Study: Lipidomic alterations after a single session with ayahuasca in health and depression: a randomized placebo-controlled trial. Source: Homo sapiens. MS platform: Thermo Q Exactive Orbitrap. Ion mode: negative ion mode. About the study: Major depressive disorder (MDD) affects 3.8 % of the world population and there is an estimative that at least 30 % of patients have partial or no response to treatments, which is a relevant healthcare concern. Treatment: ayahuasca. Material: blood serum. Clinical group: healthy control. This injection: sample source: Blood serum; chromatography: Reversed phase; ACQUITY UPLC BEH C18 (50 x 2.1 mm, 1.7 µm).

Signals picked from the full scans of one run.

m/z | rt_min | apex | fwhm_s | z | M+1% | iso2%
680.6211 | 11.01 | 2.9e5 | 4 | - | - | -
709.6102 | 11.01 | 2.8e5 | 5 | - | - | -
363.2029 | 11.01 | 2.7e5 | 14 | - | - | -
676.2931 | 11.03 | 2.3e5 | 8 | - | - | -
611.3859 | 11.03 | 2.0e5 | 9 | - | - | -
415.1973 | 11.04 | 2.6e5 | 14 | - | - | -
869.6099 | 11.04 | 2.1e5 | 11 | - | - | -
603.2517 | 11.05 | 2.4e5 | 20 | - | - | -
694.6362 | 11.06 | 4.1e5 | 5 | - | - | -
772.5288 | 11.06 | 3.4e5 | 7 | - | - | -
789.7697 | 11.06 | 2.7e5 | 9 | - | - | -
487.2907 | 11.06 | 2.1e5 | 15 | - | - | -
217.0136 | 11.07 | 4.3e5 | 7 | - | - | -
714.5085 | 11.07 | 3.3e5 | 9 | - | - | -
289.1295 | 11.07 | 2.5e5 | 27 | - | - | -
341.1610 | 11.07 | 1.9e5 | 6 | - | - | -
377.9672 | 11.07 | 1.9e5 | 6 | - | - | -
837.5589 | 11.10 | 3.1e5 | 4 | - | - | -
391.1977 | 11.10 | 2.6e5 | 9 | - | - | -
287.1866 | 11.10 | 2.6e5 | 7 | - | - | -
172.1425 | 11.10 | 2.5e5 | 16 | - | - | -
215.1289 | 11.10 | 2.4e5 | 9 | - | - | -
800.5560 | 11.10 | 2.1e5 | 6 | - | - | -
854.5413 | 11.10 | 2.0e5 | 6 | - | - | -
417.2497 | 11.11 | 2.4e5 | 21 | - | - | -
503.2862 | 11.11 | 2.3e5 | 5 | - | - | -
229.1807 | 11.11 | 2.0e5 | 8 | - | - | -
380.0329 | 11.11 | 2.0e5 | 7 | - | - | -
188.0354 | 11.11 | 1.9e5 | 4 | - | - | -
749.5522 | 11.12 | 4.8e5 | 6 | - | - | -
750.5568 | 11.12 | 3.9e5 | 4 | - | - | -
889.5128 | 11.12 | 3.0e5 | 12 | - | - | -
301.0108 | 11.12 | 2.8e5 | 28 | - | - | -
287.1139 | 11.12 | 2.6e5 | 9 | - | - | -
309.2052 | 11.12 | 2.3e5 | 10 | - | - | -
301.0780 | 11.12 | 2.3e5 | 24 | - | - | -
457.2460 | 11.12 | 1.9e5 | 8 | - | - | -
1003.5532 | 11.13 | 4.7e5 | 14 | - | - | -
760.7634 | 11.13 | 3.6e5 | 10 | - | - | -
877.5306 | 11.13 | 3.1e5 | 16 | - | - | -
216.9178 | 11.13 | 2.4e5 | 8 | - | - | -
327.1904 | 11.13 | 2.3e5 | 6 | - | - | -
285.2711 | 11.13 | 2.2e5 | 9 | - | - | -
853.5355 | 11.13 | 1.9e5 | 8 | - | - | -
839.5745 | 11.15 | 3.7e5 | 21 | 1 | 82 | -
875.5714 | 11.15 | 3.0e5 | 15 | 1 | 67 | -
919.5680 | 11.15 | 3.0e5 | 9 | - | - | -
951.5645 | 11.15 | 2.7e5 | 4 | - | - | -
447.2238 | 11.15 | 2.6e5 | 6 | - | - | -
373.2235 | 11.15 | 2.3e5 | 6 | - | - | -
981.5611 | 11.16 | 5.2e5 | 11 | - | - | -
701.5944 | 11.16 | 4.6e5 | 21 | - | - | -
859.5670 | 11.16 | 4.3e5 | 17 | - | - | -
232.9791 | 11.16 | 2.1e5 | 13 | - | - | -
341.2699 | 11.16 | 1.7e5 | 4 | - | - | -
291.0075 | 11.17 | 1.9e5 | 6 | - | - | -
1004.5554 | 11.18 | 3.8e5 | 16 | 1 | 84 | -
578.5969 | 11.18 | 2.9e5 | 5 | - | - | -
1004.6092 | 11.18 | 2.6e5 | 11 | - | - | -
385.1874 | 11.18 | 2.3e5 | 5 | - | - | -
479.4836 | 11.19 | 4.1e5 | 19 | - | - | -
341.2333 | 11.19 | 2.2e5 | 16 | - | - | -
182.9886 | 11.19 | 1.9e5 | 9 | - | - | -
325.2386 | 11.21 | 3.1e5 | 7 | - | - | -
300.0811 | 11.21 | 2.7e5 | 30 | - | - | -
206.9946 | 11.21 | 2.3e5 | 5 | - | - | -
466.4710 | 11.21 | 2.2e5 | 9 | - | - | -
215.0099 | 11.21 | 1.9e5 | 9 | - | - | -
881.6218 | 11.22 | 3.9e5 | 17 | 1 | 68 | -
1003.6070 | 11.22 | 3.5e5 | 13 | - | - | -
280.9790 | 11.22 | 3.3e5 | 71 | - | - | -
982.5622 | 11.22 | 3.1e5 | 13 | - | - | -
144.1110 | 11.22 | 2.5e5 | 5 | - | - | -
429.2128 | 11.22 | 2.3e5 | 11 | - | - | -
925.5780 | 11.23 | 5.3e5 | 9 | 1 | 59 | -
717.5912 | 11.23 | 3.8e5 | 9 | - | - | -
937.5961 | 11.23 | 3.0e5 | 19 | - | - | -
748.5850 | 11.23 | 2.8e5 | 7 | - | - | -
539.3246 | 11.23 | 1.7e5 | 9 | - | - | -
489.2708 | 11.24 | 3.1e5 | 12 | - | - | -
269.1762 | 11.24 | 2.5e5 | 7 | - | - | -
1076.5935 | 11.24 | 2.3e5 | 14 | - | - | -
801.8074 | 11.25 | 4.6e5 | 9 | 1 | 69 | -
419.2285 | 11.25 | 2.8e5 | 9 | - | - | -
464.0158 | 11.25 | 2.7e5 | 46 | - | - | -
872.5945 | 11.25 | 2.5e5 | 11 | - | - | -
241.1810 | 11.25 | 2.5e5 | 15 | - | - | -
961.5521 | 11.27 | 5.2e5 | 14 | 1 | 77 | 71
799.5539 | 11.27 | 4.4e5 | 21 | 1 | 74 | -
804.5163 | 11.27 | 3.0e5 | 4 | - | - | -
271.1917 | 11.27 | 2.6e5 | 6 | - | - | -
457.9992 | 11.27 | 2.5e5 | 19 | - | - | -
1111.5691 | 11.27 | 2.5e5 | 11 | - | - | -
102.8508 | 11.27 | 1.9e5 | 6 | - | - | -
416.9759 | 11.27 | 1.8e5 | 5 | - | - | -
465.9868 | 11.27 | 1.7e5 | 12 | - | - | -
867.6080 | 11.28 | 5.1e5 | 16 | - | - | -
805.6489 | 11.28 | 5.0e5 | 12 | - | - | -
775.6870 | 11.28 | 4.1e5 | 14 | - | - | -
977.9228 | 11.28 | 2.2e5 | 19 | - | - | -
747.5823 | 11.29 | 4.7e5 | 11 | - | - | -
748.5295 | 11.30 | 5.4e5 | 11 | 1 | 41 | -
871.5933 | 11.30 | 4.0e5 | 7 | - | - | -
198.9756 | 11.30 | 3.0e5 | 29 | - | - | -
574.9656 | 11.30 | 2.6e5 | 4 | - | - | -
487.2910 | 11.30 | 2.5e5 | 29 | - | - | -
1077.5929 | 11.30 | 2.2e5 | 10 | - | - | -
873.5877 | 11.31 | 3.9e5 | 9 | - | - | -
406.2885 | 11.31 | 3.0e5 | 6 | - | - | -
549.5256 | 11.31 | 2.7e5 | 16 | - | - | -
459.3274 | 11.31 | 2.6e5 | 20 | - | - | -
231.0874 | 11.31 | 2.4e5 | 6 | - | - | -
256.2003 | 11.31 | 2.4e5 | 6 | - | - | -
173.1183 | 11.31 | 2.2e5 | 4 | - | - | -
353.1377 | 11.31 | 2.1e5 | 6 | - | - | -
151.0401 | 11.31 | 2.1e5 | 4 | - | - | -
238.9897 | 11.31 | 2.1e5 | 8 | - | - | -
141.0535 | 11.31 | 1.6e5 | 10 | - | - | -
763.6000 | 11.33 | 5.5e5 | 19 | - | - | -
806.6182 | 11.33 | 4.8e5 | 17 | 1 | 68 | -
591.3190 | 11.33 | 3.4e5 | 19 | - | - | -
801.5525 | 11.33 | 3.0e5 | 13 | - | - | -
1112.5694 | 11.33 | 2.7e5 | 3 | 1 | 83 | -
224.0234 | 11.33 | 2.5e5 | 24 | - | - | -
340.2939 | 11.33 | 2.4e5 | 5 | - | - | -
859.6184 | 11.33 | 2.4e5 | 12 | - | - | -
469.1581 | 11.33 | 2.3e5 | 5 | - | - | -
213.1135 | 11.33 | 2.2e5 | 8 | - | - | -
670.5745 | 11.33 | 2.2e5 | 6 | - | - | -
634.6597 | 11.33 | 2.2e5 | 7 | - | - | -
255.1605 | 11.34 | 2.2e5 | 6 | - | - | -
495.4422 | 11.34 | 2.1e5 | 5 | - | - | -
843.8540 | 11.35 | 3.9e5 | 7 | - | - | -
158.1267 | 11.35 | 3.7e5 | 40 | - | - | -
283.1554 | 11.35 | 2.4e5 | 7 | - | - | -
313.1747 | 11.35 | 2.1e5 | 12 | - | - | -
459.9705 | 11.35 | 1.9e5 | 4 | - | - | -
858.6183 | 11.36 | 5.1e5 | 16 | - | - | -
756.5689 | 11.36 | 2.9e5 | 14 | - | - | -
144.1110 | 11.36 | 2.3e5 | 6 | - | - | -
213.0154 | 11.36 | 2.1e5 | 3 | - | - | -
387.2391 | 11.36 | 2.0e5 | 4 | - | - | -
299.2230 | 11.36 | 1.9e5 | 9 | - | - | -
276.9589 | 11.37 | 3.5e5 | 70 | - | - | -
273.0984 | 11.37 | 2.1e5 | 7 | - | - | -
150.0018 | 11.37 | 2.1e5 | 4 | - | - | -
216.9173 | 11.37 | 1.6e5 | 7 | - | - | -
849.6319 | 11.38 | 3.7e5 | 20 | 1 | 83 | -
253.1077 | 11.38 | 2.4e5 | 13 | - | - | -
199.0529 | 11.38 | 1.8e5 | 8 | - | - | -
487.2550 | 11.38 | 1.8e5 | 9 | - | - | -
358.9620 | 11.40 | 3.7e5 | 80 | - | - | -
469.0294 | 11.40 | 3.6e5 | 65 | - | - | -
847.6525 | 11.40 | 3.1e5 | 17 | - | - | -
669.2957 | 11.40 | 2.5e5 | 34 | - | - | -
203.9828 | 11.40 | 2.3e5 | 4 | - | - | -
355.0109 | 11.40 | 2.1e5 | 14 | - | - | -
403.2704 | 11.40 | 2.0e5 | 11 | - | - | -
661.6872 | 11.41 | 4.3e5 | 9 | 1 | 60 | -
135.0452 | 11.41 | 3.0e5 | 40 | - | - | -
953.6615 | 11.41 | 2.4e5 | 6 | - | - | -
247.1187 | 11.41 | 2.3e5 | 7 | - | - | -
343.1401 | 11.41 | 2.2e5 | 10 | - | - | -
127.0401 | 11.41 | 2.1e5 | 6 | - | - | -
182.9888 | 11.41 | 1.7e5 | 7 | - | - | -
699.6153 | 11.42 | 4.5e5 | 19 | - | - | -
521.5303 | 11.42 | 3.2e5 | 16 | - | - | -
592.2815 | 11.42 | 2.1e5 | 7 | - | - | -
320.1101 | 11.42 | 1.6e5 | 7 | - | - | -
362.9820 | 11.43 | 3.4e5 | 45 | - | - | -
101.0609 | 11.43 | 2.6e5 | 32 | - | - | -
159.1026 | 11.43 | 2.4e5 | 4 | - | - | -
385.2599 | 11.43 | 2.1e5 | 11 | - | - | -
325.2010 | 11.43 | 2.0e5 | 12 | - | - | -
661.5488 | 11.43 | 2.0e5 | 14 | - | - | -
489.1913 | 11.44 | 2.3e5 | 20 | - | - | -
519.1494 | 11.44 | 2.2e5 | 14 | - | - | -
140.9724 | 11.44 | 1.5e5 | 7 | - | - | -
199.0456 | 11.46 | 5.2e5 | 55 | - | - | -
675.7026 | 11.46 | 5.0e5 | 9 | 1 | 53 | -
459.2244 | 11.46 | 2.4e5 | 15 | - | - | -
318.9955 | 11.46 | 2.2e5 | 9 | - | - | -
283.1184 | 11.46 | 2.1e5 | 12 | - | - | -
110.9758 | 11.46 | 1.8e5 | 13 | - | - | -
267.1237 | 11.46 | 1.8e5 | 5 | - | - | -
467.3744 | 11.46 | 1.7e5 | 5 | - | - | -
535.5463 | 11.47 | 2.7e5 | 14 | - | - | -
270.9261 | 11.47 | 1.8e5 | 8 | - | - | -
670.5740 | 11.47 | 1.7e5 | 6 | - | - | -
432.9508 | 11.48 | 2.2e5 | 24 | - | - | -
385.2236 | 11.48 | 2.0e5 | 8 | - | - | -
194.9887 | 11.49 | 2.6e5 | 32 | - | - | -
309.1113 | 11.49 | 2.3e5 | 5 | - | - | -
126.9051 | 11.49 | 2.2e5 | 9 | - | - | -
283.2282 | 11.49 | 1.6e5 | 5 | - | - | -
703.7332 | 11.51 | 4.4e5 | 6 | 1 | 68 | -
549.5617 | 11.52 | 2.8e5 | 17 | - | - | -
341.2232 | 11.52 | 1.9e5 | 9 | - | - | -
717.7489 | 11.53 | 3.7e5 | 8 | - | - | -
523.2565 | 11.53 | 2.4e5 | 12 | - | - | -
